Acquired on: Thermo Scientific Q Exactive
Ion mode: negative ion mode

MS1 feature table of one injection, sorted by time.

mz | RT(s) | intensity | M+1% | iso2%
258.921 | 450 | 2.1e5 | - | -
553.324 | 450 | 1.9e5 | - | -
839.336 | 450 | 1.7e5 | - | -
514.994 | 450 | 1.6e5 | 98 | -
783.671 | 450 | 1.6e5 | - | -
463.655 | 450 | 1.3e5 | - | -
766.003 | 450 | 1.3e5 | - | -
659.331 | 450 | 1.3e5 | - | -
678.330 | 450 | 1.0e5 | - | -
329.981 | 450 | 1.0e5 | - | -
231.992 | 450 | 9.6e4 | - | -
587.328 | 450 | 8.8e4 | - | -
447.984 | 450 | 8.5e4 | - | -
486.495 | 450 | 8.3e4 | - | -
194.976 | 450 | 8.1e4 | - | -
392.984 | 450 | 7.3e4 | - | -
781.674 | 450 | 7.2e4 | - | -
356.483 | 450 | 7.1e4 | - | -
800.007 | 450 | 6.4e4 | - | -
768.667 | 450 | 6.0e4 | - | -
925.011 | 450 | 5.7e4 | - | -
357.062 | 450 | 4.4e4 | - | -
435.489 | 451 | 4.1e5 | - | -
302.981 | 451 | 3.6e5 | - | -
445.322 | 451 | 2.9e5 | - | -
428.319 | 451 | 2.8e5 | - | -
275.481 | 451 | 2.7e5 | - | -
480.657 | 451 | 2.0e5 | - | -
446.653 | 451 | 1.9e5 | - | -
479.991 | 451 | 1.4e5 | - | -
413.980 | 451 | 1.3e5 | - | -
554.656 | 451 | 1.1e5 | - | -
764.672 | 451 | 1.0e5 | - | -
411.318 | 451 | 1.0e5 | - | -
571.992 | 451 | 9.9e4 | - | -
731.334 | 451 | 9.5e4 | - | -
588.660 | 451 | 9.4e4 | - | -
461.658 | 451 | 8.3e4 | - | -
587.995 | 451 | 8.3e4 | - | -
129.940 | 451 | 8.2e4 | - | -
430.316 | 451 | 8.0e4 | - | -
534.324 | 451 | 6.9e4 | - | -
589.326 | 451 | 6.8e4 | - | -
804.000 | 451 | 6.5e4 | - | -
483.320 | 451 | 6.4e4 | - | -
728.005 | 451 | 6.2e4 | - | -
918.006 | 451 | 5.3e4 | 129 | -
799.341 | 451 | 4.6e4 | - | -
436.488 | 453 | 4.4e5 | - | -
198.954 | 453 | 2.8e5 | - | -
300.984 | 453 | 2.1e5 | - | -
443.990 | 453 | 1.9e5 | - | -
553.991 | 453 | 1.5e5 | - | -
496.327 | 453 | 1.5e5 | - | -
405.992 | 453 | 1.4e5 | - | -
360.977 | 453 | 9.7e4 | - | -
276.932 | 453 | 9.4e4 | - | -
661.328 | 453 | 8.2e4 | - | -
328.983 | 453 | 8.0e4 | - | -
549.996 | 453 | 7.8e4 | - | -
622.663 | 453 | 4.1e4 | - | -
444.656 | 454 | 2.7e5 | - | -
380.489 | 454 | 2.2e5 | - | -
277.478 | 454 | 2.1e5 | - | -
428.985 | 454 | 2.0e5 | - | -
274.483 | 454 | 1.7e5 | - | -
481.322 | 454 | 1.7e5 | - | -
447.319 | 454 | 1.6e5 | - | -
409.320 | 454 | 1.6e5 | - | -
481.988 | 454 | 1.5e5 | - | -
641.663 | 454 | 1.4e5 | - | -
692.004 | 454 | 1.4e5 | - | -
333.477 | 454 | 1.3e5 | - | -
514.661 | 454 | 1.3e5 | - | -
640.332 | 454 | 1.2e5 | - | -
874.006 | 454 | 1.2e5 | - | -
765.338 | 454 | 1.1e5 | - | -
443.325 | 454 | 1.1e5 | - | -
140.923 | 454 | 1.1e5 | - | -
840.668 | 454 | 1.1e5 | - | -
70.965 | 454 | 1.0e5 | - | -
676.334 | 454 | 1.0e5 | - | -
70.927 | 454 | 1.0e5 | - | -
142.919 | 454 | 1.0e5 | - | -
141.030 | 454 | 1.0e5 | - | -
499.323 | 454 | 9.0e4 | - | -
392.318 | 454 | 8.0e4 | - | -
72.923 | 454 | 7.8e4 | - | -
927.675 | 454 | 7.7e4 | - | -
495.662 | 454 | 6.6e4 | - | -
440.482 | 454 | 5.6e4 | - | -
494.483 | 454 | 5.1e4 | - | -
247.981 | 454 | 5.0e4 | - | -
171.004 | 454 | 4.8e4 | - | -
110.917 | 455 | 3.5e5 | - | -
693.336 | 455 | 3.2e5 | 23 | -
783.006 | 455 | 1.9e5 | 54 | -
222.077 | 455 | 1.6e5 | - | -
359.979 | 455 | 1.6e5 | - | -
425.657 | 455 | 1.3e5 | - | -
